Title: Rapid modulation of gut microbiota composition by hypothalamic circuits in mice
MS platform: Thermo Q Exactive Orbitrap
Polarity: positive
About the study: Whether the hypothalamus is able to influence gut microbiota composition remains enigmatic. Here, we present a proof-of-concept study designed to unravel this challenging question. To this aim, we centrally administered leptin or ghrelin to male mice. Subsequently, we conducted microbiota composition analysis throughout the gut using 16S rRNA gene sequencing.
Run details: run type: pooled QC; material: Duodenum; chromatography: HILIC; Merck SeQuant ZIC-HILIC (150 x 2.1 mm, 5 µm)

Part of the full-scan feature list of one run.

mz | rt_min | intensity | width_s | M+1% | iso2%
214.107 | 1.86 | 1.2e5 | 13 | - | -
356.217 | 1.86 | 1.2e5 | 16 | - | -
569.365 | 1.86 | 1.2e5 | 20 | - | -
102.055 | 1.86 | 1.2e5 | 16 | - | -
272.131 | 1.86 | 1.1e5 | 13 | - | -
517.302 | 1.86 | 9.3e4 | 20 | - | -
287.160 | 1.86 | 9.3e4 | 23 | - | -
443.250 | 1.86 | 7.7e4 | 13 | - | -
165.091 | 1.86 | 6.4e4 | 26 | - | -
107.060 | 1.86 | 5.5e4 | 153 | - | -
133.076 | 1.86 | 4.3e4 | 23 | - | -
95.056 | 1.86 | 3.8e4 | 82 | - | -
132.102 | 1.91 | 1.5e6 | 66 | - | -
100.076 | 1.91 | 1.2e6 | 36 | - | -
316.186 | 1.91 | 7.7e5 | 13 | - | -
190.090 | 1.91 | 7.1e5 | 13 | - | -
376.223 | 1.91 | 7.0e5 | 16 | - | -
114.055 | 1.91 | 6.4e5 | 10 | - | -
176.037 | 1.91 | 4.7e5 | 13 | - | -
208.064 | 1.91 | 4.6e5 | 20 | - | -
88.076 | 1.91 | 3.9e5 | 89 | - | -
295.078 | 1.91 | 3.5e5 | 13 | - | -
358.197 | 1.91 | 3.3e5 | 13 | - | -
154.062 | 1.91 | 3.0e5 | 20 | - | -
277.121 | 1.91 | 2.9e5 | 13 | - | -
130.061 | 1.91 | 2.8e5 | 13 | - | -
415.255 | 1.91 | 2.7e5 | 26 | 20 | -
453.307 | 1.91 | 2.6e5 | 13 | - | -
360.212 | 1.91 | 2.4e5 | 16 | - | -
290.142 | 1.91 | 2.4e5 | 20 | - | -
401.239 | 1.91 | 2.3e5 | 13 | - | -
404.204 | 1.91 | 2.3e5 | 16 | - | -
457.301 | 1.91 | 2.0e5 | 16 | - | -
230.102 | 1.91 | 1.9e5 | 13 | - | -
185.092 | 1.91 | 1.9e5 | 10 | - | -
444.222 | 1.91 | 1.8e5 | 13 | - | -
199.108 | 1.91 | 1.8e5 | 13 | - | -
433.211 | 1.91 | 1.7e5 | 10 | - | -
431.232 | 1.91 | 1.7e5 | 20 | - | -
470.297 | 1.91 | 1.7e5 | 20 | - | -
459.280 | 1.91 | 1.6e5 | 13 | - | -
239.164 | 1.91 | 1.6e5 | 13 | - | -
141.113 | 1.91 | 1.4e5 | 59 | - | -
224.076 | 1.91 | 1.3e5 | 16 | - | -
500.307 | 1.91 | 1.2e5 | 16 | - | -
457.265 | 1.91 | 1.1e5 | 20 | - | -
512.342 | 1.91 | 1.0e5 | 16 | - | -
405.180 | 1.91 | 1.0e5 | 13 | - | -
218.121 | 1.91 | 9.7e4 | 23 | - | -
72.081 | 1.91 | 9.1e4 | 62 | - | -
419.195 | 1.91 | 9.0e4 | 13 | - | -
233.154 | 1.91 | 8.1e4 | 13 | - | -
372.212 | 1.91 | 8.0e4 | 30 | - | -
85.067 | 1.91 | 7.5e4 | 46 | - | -
335.162 | 1.91 | 7.3e4 | 13 | - | -
229.118 | 1.91 | 7.1e4 | 23 | - | -
241.118 | 1.91 | 6.9e4 | 16 | - | -
117.074 | 1.91 | 6.9e4 | 134 | - | -
182.081 | 1.91 | 6.7e4 | 26 | - | -
535.331 | 1.91 | 6.5e4 | 26 | - | -
515.286 | 1.91 | 6.0e4 | 36 | - | -
121.101 | 1.91 | 5.2e4 | 33 | - | -
62.060 | 1.91 | 3.9e4 | 79 | - | -
286.176 | 1.97 | 9.3e5 | 10 | - | -
344.217 | 1.97 | 3.6e5 | 16 | - | -
176.074 | 1.97 | 3.5e5 | 10 | - | -
277.154 | 1.97 | 3.1e5 | 10 | - | -
173.128 | 1.97 | 3.0e5 | 13 | - | -
259.165 | 1.97 | 2.7e5 | 20 | - | -
413.239 | 1.97 | 2.5e5 | 16 | - | -
177.164 | 1.97 | 2.4e5 | 10 | - | -
476.306 | 1.97 | 2.4e5 | 23 | - | -
501.335 | 1.97 | 2.2e5 | 13 | - | -
195.174 | 1.97 | 2.0e5 | 20 | - | -
340.223 | 1.97 | 1.9e5 | 13 | - | -
328.186 | 1.97 | 1.7e5 | 26 | - | -
486.289 | 1.97 | 1.3e5 | 29 | - | -
156.102 | 2.02 | 7.9e5 | 13 | - | -
417.234 | 2.02 | 4.7e5 | 13 | - | -
155.107 | 2.02 | 1.3e5 | 13 | - | -
425.239 | 2.08 | 1.1e6 | 13 | 22 | -
151.061 | 2.08 | 9.7e5 | 13 | - | -
497.358 | 2.08 | 9.7e5 | 13 | - | -
844.686 | 2.08 | 9.6e5 | 13 | 57 | 23
190.107 | 2.08 | 4.7e5 | 23 | - | -
480.331 | 2.08 | 4.7e5 | 13 | 29 | -
185.128 | 2.08 | 4.3e5 | 13 | - | -
472.222 | 2.08 | 4.0e5 | 23 | 21 | -
334.143 | 2.08 | 4.0e5 | 13 | - | -
332.163 | 2.08 | 3.6e5 | 20 | - | -
123.085 | 2.08 | 3.3e5 | 20 | - | -
399.223 | 2.08 | 2.5e5 | 13 | - | -
155.118 | 2.08 | 2.4e5 | 36 | - | -
213.123 | 2.08 | 2.4e5 | 23 | - | -
118.050 | 2.08 | 2.3e5 | 10 | - | -
568.456 | 2.08 | 2.2e5 | 13 | 39 | -
170.081 | 2.08 | 2.2e5 | 13 | - | -
466.316 | 2.08 | 1.9e5 | 13 | - | -
816.654 | 2.08 | 1.9e5 | 13 | - | -
172.097 | 2.08 | 1.8e5 | 26 | - | -
483.343 | 2.08 | 1.6e5 | 13 | - | -
526.269 | 2.08 | 1.5e5 | 16 | - | -
842.670 | 2.08 | 1.1e5 | 13 | - | -
320.160 | 2.08 | 1.1e5 | 33 | - | -
136.062 | 2.08 | 7.6e4 | 36 | - | -
638.389 | 2.08 | 7.6e4 | 13 | - | -
168.102 | 2.08 | 7.3e4 | 13 | - | -
224.128 | 2.08 | 7.3e4 | 13 | - | -
167.074 | 2.08 | 7.2e4 | 16 | - | -
86.023 | 2.08 | 4.5e4 | 95 | - | -
502.286 | 2.08 | 4.4e4 | 17 | - | -
340.186 | 2.08 | 4.2e4 | 13 | - | -
408.293 | 2.13 | 1.1e6 | 13 | 26 | -
669.414 | 2.13 | 9.2e5 | 13 | 41 | -
183.113 | 2.13 | 7.4e5 | 13 | - | -
551.285 | 2.13 | 7.4e5 | 13 | - | -
461.271 | 2.13 | 7.1e5 | 10 | - | -
164.074 | 2.13 | 6.5e5 | 13 | - | -
540.426 | 2.13 | 2.8e5 | 13 | 30 | -
818.670 | 2.13 | 2.8e5 | 13 | 44 | -
342.202 | 2.13 | 2.6e5 | 17 | - | -
790.640 | 2.13 | 2.5e5 | 13 | 52 | -
441.270 | 2.13 | 2.2e5 | 13 | - | -
141.004 | 2.13 | 2.0e5 | 13 | - | -
595.380 | 2.13 | 1.7e5 | 13 | - | -
832.685 | 2.13 | 8.7e4 | 17 | 59 | -
261.126 | 2.13 | 8.4e4 | 10 | - | -
514.323 | 2.13 | 8.4e4 | 43 | - | -
385.186 | 2.13 | 5.3e4 | 17 | - | -
113.071 | 2.13 | 5.2e4 | 17 | - | -
291.100 | 2.19 | 1.4e6 | 13 | - | -
884.543 | 2.19 | 5.7e5 | 17 | 54 | 21
139.112 | 2.19 | 2.5e5 | 17 | - | -
762.608 | 2.19 | 2.2e5 | 13 | - | -
402.169 | 2.19 | 2.0e5 | 14 | - | -
389.185 | 2.19 | 2.0e5 | 17 | - | -
169.097 | 2.19 | 1.9e5 | 17 | - | -
83.081 | 2.19 | 1.6e5 | 17 | - | -
447.260 | 2.19 | 1.3e5 | 17 | - | -
288.144 | 2.19 | 1.2e5 | 10 | - | -
520.332 | 2.19 | 1.1e5 | 27 | - | -
387.223 | 2.19 | 8.5e4 | 17 | - | -
552.375 | 2.19 | 7.2e4 | 13 | - | -
651.393 | 2.19 | 6.7e4 | 23 | - | -
385.272 | 2.19 | 5.8e4 | 20 | - | -
526.323 | 2.25 | 4.8e5 | 17 | - | -
597.306 | 2.25 | 4.1e5 | 20 | 28 | -
291.166 | 2.25 | 1.6e5 | 14 | - | -
344.181 | 2.25 | 9.1e4 | 23 | - | -
288.155 | 2.25 | 8.2e4 | 14 | - | -
246.097 | 2.25 | 7.7e4 | 13 | - | -
526.359 | 2.25 | 7.2e4 | 13 | - | -
361.197 | 2.25 | 5.0e4 | 20 | - | -
534.346 | 2.25 | 4.4e4 | 13 | - | -
413.275 | 2.30 | 1.2e6 | 13 | 23 | -
141.102 | 2.30 | 4.2e5 | 17 | - | -
332.181 | 2.30 | 4.1e5 | 20 | 14 | -
320.127 | 2.30 | 3.9e5 | 10 | - | -
250.093 | 2.30 | 2.9e5 | 20 | - | -
329.152 | 2.30 | 2.7e5 | 13 | - | -
433.244 | 2.30 | 9.1e4 | 13 | - | -
443.231 | 2.30 | 8.9e4 | 17 | - | -
158.096 | 2.30 | 7.5e4 | 95 | - | -
455.250 | 2.30 | 7.1e4 | 17 | - | -
269.149 | 2.30 | 6.6e4 | 20 | - | -
562.290 | 2.30 | 5.6e4 | 13 | - | -
433.210 | 2.30 | 4.0e4 | 17 | - | -
217.118 | 2.36 | 6.2e5 | 17 | 9 | -
836.543 | 2.36 | 5.3e5 | 17 | 48 | -
496.312 | 2.36 | 4.5e5 | 20 | 28 | -
435.190 | 2.36 | 3.1e5 | 13 | - | -
340.230 | 2.36 | 2.8e5 | 13 | - | -
175.148 | 2.36 | 1.7e5 | 13 | - | -
261.144 | 2.36 | 1.5e5 | 13 | - | -
277.085 | 2.36 | 1.2e5 | 23 | - | -
126.091 | 2.36 | 6.5e4 | 13 | - | -
145.097 | 2.36 | 6.1e4 | 17 | - | -
357.213 | 2.41 | 9.1e5 | 20 | 15 | -
427.255 | 2.41 | 5.5e5 | 20 | 22 | -
258.145 | 2.41 | 5.1e5 | 13 | - | -
248.114 | 2.41 | 4.0e5 | 13 | - | -
838.556 | 2.41 | 2.4e5 | 17 | 39 | 22
358.197 | 2.41 | 2.4e5 | 17 | - | -
445.265 | 2.41 | 2.1e5 | 17 | - | -
484.276 | 2.41 | 1.9e5 | 13 | - | -
392.191 | 2.41 | 1.7e5 | 13 | - | -
176.092 | 2.41 | 1.1e5 | 13 | - | -
366.175 | 2.41 | 9.8e4 | 17 | - | -
812.543 | 2.41 | 9.8e4 | 13 | 47 | -
468.281 | 2.41 | 8.7e4 | 13 | - | -
394.196 | 2.41 | 8.3e4 | 17 | - | -
374.163 | 2.41 | 7.9e4 | 13 | - | -
144.066 | 2.41 | 7.5e4 | 23 | - | -
448.253 | 2.41 | 6.7e4 | 46 | - | -
234.079 | 2.41 | 6.0e4 | 23 | - | -
237.185 | 2.41 | 4.3e4 | 17 | - | -
399.260 | 2.47 | 1.2e6 | 13 | 19 | -
359.192 | 2.47 | 1.1e6 | 13 | 14 | -
180.088 | 2.47 | 6.2e5 | 13 | - | -
486.292 | 2.47 | 3.6e5 | 13 | 28 | -
376.219 | 2.47 | 3.1e5 | 13 | - | -
161.092 | 2.47 | 2.8e5 | 16 | - | -
405.169 | 2.47 | 2.8e5 | 10 | - | -
544.313 | 2.47 | 1.9e5 | 23 | 35 | -
480.278 | 2.47 | 1.8e5 | 13 | 31 | -
540.338 | 2.47 | 1.7e5 | 20 | 38 | -
388.153 | 2.47 | 1.7e5 | 13 | - | -
482.330 | 2.47 | 1.5e5 | 23 | 29 | -
418.225 | 2.47 | 1.4e5 | 13 | - | -
304.132 | 2.47 | 1.3e5 | 10 | - | -
374.191 | 2.47 | 1.2e5 | 13 | - | -
287.160 | 2.47 | 1.1e5 | 16 | - | -
182.985 | 2.47 | 7.8e4 | 95 | - | -
450.269 | 2.47 | 7.5e4 | 26 | - | -
383.229 | 2.47 | 5.6e4 | 13 | - | -
564.358 | 2.47 | 5.5e4 | 20 | - | -
814.556 | 2.47 | 4.5e4 | 13 | - | -
583.291 | 2.47 | 4.3e4 | 20 | - | -
123.085 | 2.52 | 8.1e5 | 13 | - | -
256.129 | 2.52 | 6.2e5 | 13 | - | -
185.092 | 2.52 | 1.9e5 | 16 | - | -
232.129 | 2.52 | 1.4e5 | 13 | - | -
434.238 | 2.52 | 1.4e5 | 16 | - | -
223.169 | 2.52 | 9.4e4 | 23 | - | -
557.362 | 2.52 | 8.0e4 | 16 | - | -
327.166 | 2.52 | 6.7e4 | 33 | - | -
276.144 | 2.52 | 6.6e4 | 16 | - | -
573.357 | 2.52 | 6.6e4 | 20 | 37 | -
112.087 | 2.52 | 5.9e4 | 59 | - | -
529.294 | 2.58 | 8.2e5 | 16 | 31 | -
147.076 | 2.58 | 4.2e5 | 13 | - | -
484.313 | 2.58 | 4.0e5 | 13 | 22 | -
524.344 | 2.58 | 2.8e5 | 13 | - | -
129.066 | 2.58 | 1.9e5 | 13 | - | -
770.569 | 2.58 | 8.6e4 | 20 | - | -
346.143 | 2.58 | 7.9e4 | 13 | - | -
461.260 | 2.58 | 7.1e4 | 26 | - | -
512.268 | 2.58 | 7.1e4 | 13 | - | -
337.272 | 2.58 | 6.1e4 | 26 | - | -
626.388 | 2.58 | 4.8e4 | 20 | - | -
166.123 | 2.58 | 4.1e4 | 13 | - | -
235.074 | 2.58 | 3.9e4 | 26 | - | -
130.159 | 2.63 | 1.5e6 | 46 | - | -
371.228 | 2.63 | 7.6e5 | 23 | 18 | -
276.101 | 2.63 | 5.6e5 | 16 | - | -
512.307 | 2.63 | 5.2e5 | 13 | - | -
292.121 | 2.63 | 5.2e5 | 13 | - | -
321.111 | 2.63 | 4.9e5 | 13 | - | -
788.543 | 2.63 | 3.8e5 | 16 | 36 | -
344.218 | 2.63 | 3.4e5 | 13 | - | -
420.245 | 2.63 | 3.0e5 | 10 | - | -
769.481 | 2.63 | 2.7e5 | 13 | - | -
442.265 | 2.63 | 2.3e5 | 13 | 22 | -
431.249 | 2.63 | 2.0e5 | 16 | - | -
226.144 | 2.63 | 2.0e5 | 13 | - | -
332.163 | 2.63 | 1.9e5 | 10 | - | -
375.169 | 2.63 | 1.9e5 | 16 | - | -
114.055 | 2.63 | 1.9e5 | 16 | - | -
146.027 | 2.63 | 1.8e5 | 26 | - | -
790.558 | 2.63 | 1.8e5 | 16 | 52 | -
303.155 | 2.63 | 1.7e5 | 13 | - | -
318.165 | 2.63 | 1.7e5 | 13 | - | -
505.232 | 2.63 | 1.6e5 | 10 | - | -
212.164 | 2.63 | 1.5e5 | 10 | - | -
118.068 | 2.63 | 1.4e5 | 16 | - | -
387.223 | 2.63 | 1.3e5 | 20 | - | -
284.160 | 2.63 | 1.2e5 | 16 | - | -
344.181 | 2.63 | 1.1e5 | 13 | - | -
742.537 | 2.63 | 1.1e5 | 13 | 51 | -
429.234 | 2.63 | 1.1e5 | 13 | - | -
202.107 | 2.63 | 9.7e4 | 20 | - | -
397.244 | 2.63 | 9.7e4 | 26 | - | -
174.149 | 2.63 | 8.2e4 | 13 | - | -
348.147 | 2.63 | 8.1e4 | 16 | - | -
417.180 | 2.63 | 7.4e4 | 16 | - | -
385.207 | 2.63 | 7.0e4 | 13 | - | -
315.137 | 2.63 | 7.0e4 | 13 | - | -
81.048 | 2.63 | 5.5e4 | 30 | - | -
387.201 | 2.63 | 4.9e4 | 13 | - | -
472.276 | 2.63 | 4.9e4 | 20 | - | -
255.134 | 2.63 | 4.9e4 | 26 | - | -
566.550 | 2.63 | 4.8e4 | 13 | - | -
98.071 | 2.63 | 4.4e4 | 20 | - | -
189.087 | 2.69 | 9.4e5 | 13 | - | -
510.328 | 2.69 | 5.3e5 | 29 | 27 | -
513.297 | 2.69 | 2.9e5 | 19 | 29 | -
300.191 | 2.69 | 2.6e5 | 26 | 17 | -
411.260 | 2.69 | 2.0e5 | 13 | - | -
340.259 | 2.69 | 1.4e5 | 16 | - | -
746.569 | 2.69 | 1.4e5 | 23 | 40 | -
666.385 | 2.69 | 1.3e5 | 16 | - | -
139.050 | 2.69 | 1.3e5 | 16 | - | -
282.083 | 2.69 | 1.2e5 | 26 | - | -
150.077 | 2.69 | 1.0e5 | 13 | - | -
389.185 | 2.69 | 9.2e4 | 20 | - | -
540.535 | 2.69 | 8.7e4 | 39 | - | -
360.176 | 2.69 | 8.5e4 | 16 | - | -
628.404 | 2.69 | 7.7e4 | 19 | - | -
425.275 | 2.69 | 6.8e4 | 16 | - | -
744.552 | 2.69 | 5.3e4 | 13 | - | -
292.048 | 2.69 | 5.1e4 | 13 | - | -
234.133 | 2.69 | 5.0e4 | 13 | - | -
81.025 | 2.69 | 4.9e4 | 147 | - | -
348.183 | 2.69 | 4.8e4 | 20 | - | -
474.255 | 2.69 | 4.5e4 | 23 | - | -
430.295 | 2.74 | 1.7e5 | 13 | - | -
367.153 | 2.74 | 1.7e5 | 16 | - | -
438.269 | 2.74 | 1.6e5 | 13 | - | -
448.305 | 2.74 | 1.6e5 | 10 | - | -
132.048 | 2.74 | 1.6e5 | 13 | - | -
294.082 | 2.74 | 6.3e4 | 13 | - | -
331.205 | 2.79 | 1.4e6 | 19 | 14 | 4
416.213 | 2.79 | 1.2e6 | 16 | 22 | -
433.240 | 2.79 | 4.7e5 | 16 | - | -
498.325 | 2.79 | 3.0e5 | 19 | 30 | -
245.095 | 2.79 | 2.0e5 | 13 | - | -
718.537 | 2.79 | 1.7e5 | 19 | 43 | -
447.259 | 2.79 | 1.7e5 | 13 | - | -
350.170 | 2.79 | 1.3e5 | 13 | - | -
335.211 | 2.79 | 9.5e4 | 10 | - | -
171.076 | 2.79 | 7.5e4 | 19 | - | -
526.264 | 2.79 | 6.8e4 | 19 | - | -
166.050 | 2.79 | 5.7e4 | 16 | - | -
131.053 | 2.79 | 5.0e4 | 16 | - | -
494.257 | 2.79 | 4.6e4 | 26 | - | -
84.081 | 2.85 | 1.2e6 | 98 | - | -
184.060 | 2.85 | 7.8e5 | 16 | 11 | -
294.206 | 2.85 | 4.8e5 | 16 | 19 | -
659.339 | 2.85 | 4.5e5 | 13 | - | -
316.186 | 2.85 | 3.0e5 | 23 | - | -
201.123 | 2.85 | 2.7e5 | 13 | - | -
627.368 | 2.85 | 2.3e5 | 16 | 40 | -
189.123 | 2.85 | 1.8e5 | 16 | - | -
346.196 | 2.85 | 1.4e5 | 26 | - | -
518.282 | 2.85 | 1.4e5 | 13 | - | -
212.091 | 2.85 | 1.3e5 | 23 | - | -
175.107 | 2.85 | 1.3e5 | 13 | - | -
308.222 | 2.85 | 1.1e5 | 16 | - | -
388.207 | 2.85 | 1.1e5 | 29 | - | -
162.034 | 2.85 | 1.0e5 | 10 | - | -
144.138 | 2.85 | 9.1e4 | 19 | - | -
380.192 | 2.85 | 5.6e4 | 16 | - | -
112.076 | 2.85 | 4.2e4 | 16 | - | -
88.112 | 2.85 | 3.8e4 | 92 | - | -
144.982 | 2.90 | 1.3e6 | 29 | - | -
482.293 | 2.90 | 1.1e6 | 19 | 30 | -
74.096 | 2.90 | 1.0e6 | 16 | - | -
661.355 | 2.90 | 9.4e5 | 13 | 37 | -
116.053 | 2.90 | 7.4e5 | 13 | - | -
83.058 | 2.90 | 6.9e5 | 36 | - | -
675.334 | 2.90 | 6.4e5 | 16 | 36 | -
229.118 | 2.90 | 6.4e5 | 19 | 11 | -
114.037 | 2.90 | 6.2e5 | 13 | - | -
163.056 | 2.90 | 6.1e5 | 13 | - | -
327.100 | 2.90 | 5.5e5 | 13 | - | -
326.134 | 2.90 | 5.5e5 | 13 | - | -
165.062 | 2.90 | 4.6e5 | 13 | - | -
102.091 | 2.90 | 4.5e5 | 102 | - | -
428.250 | 2.90 | 3.9e5 | 19 | 12 | -
122.027 | 2.90 | 3.7e5 | 16 | - | -
203.103 | 2.90 | 3.7e5 | 13 | - | -
203.085 | 2.90 | 2.8e5 | 13 | - | -
431.232 | 2.90 | 2.5e5 | 13 | - | -
382.440 | 2.90 | 1.9e5 | 13 | - | -
99.026 | 2.90 | 1.8e5 | 13 | - | -
167.065 | 2.90 | 1.8e5 | 10 | - | -
457.265 | 2.90 | 1.2e5 | 19 | - | -
378.168 | 2.90 | 1.0e5 | 10 | - | -
462.233 | 2.90 | 9.7e4 | 16 | - | -
148.042 | 2.90 | 9.6e4 | 19 | - | -
403.199 | 2.90 | 7.9e4 | 16 | - | -
142.086 | 2.90 | 7.0e4 | 13 | - | -
80.037 | 2.90 | 6.6e4 | 108 | - | -
171.113 | 2.90 | 5.3e4 | 32 | - | -
679.339 | 2.90 | 5.1e4 | 13 | - | -
70.065 | 2.90 | 4.4e4 | 108 | - | -
371.192 | 2.96 | 2.4e5 | 13 | - | -
528.317 | 2.96 | 1.2e5 | 19 | - | -
504.278 | 2.96 | 7.3e4 | 16 | - | -
243.134 | 2.96 | 5.1e4 | 26 | - | -
108.081 | 2.96 | 4.7e4 | 32 | - | -
233.113 | 3.01 | 8.2e5 | 13 | - | -
272.160 | 3.01 | 6.2e5 | 13 | - | -
215.102 | 3.01 | 5.4e5 | 16 | - | -
208.060 | 3.01 | 4.8e5 | 10 | - | -
120.065 | 3.01 | 4.3e5 | 16 | - | -
210.149 | 3.01 | 4.0e5 | 13 | - | -
343.197 | 3.01 | 3.7e5 | 23 | 12 | -
406.170 | 3.01 | 2.4e5 | 13 | - | -
147.076 | 3.01 | 1.6e5 | 16 | - | -
138.066 | 3.01 | 1.4e5 | 13 | - | -
198.076 | 3.01 | 1.1e5 | 19 | - | -
264.053 | 3.01 | 9.4e4 | 13 | - | -
187.107 | 3.01 | 5.7e4 | 26 | - | -
126.055 | 3.06 | 1.5e5 | 16 | - | -
375.129 | 3.06 | 1.4e5 | 23 | - | -
444.244 | 3.06 | 9.4e4 | 13 | - | -
460.219 | 3.06 | 4.6e4 | 19 | - | -
360.362 | 3.12 | 1.1e6 | 10 | - | -
318.315 | 3.12 | 6.5e5 | 10 | - | -
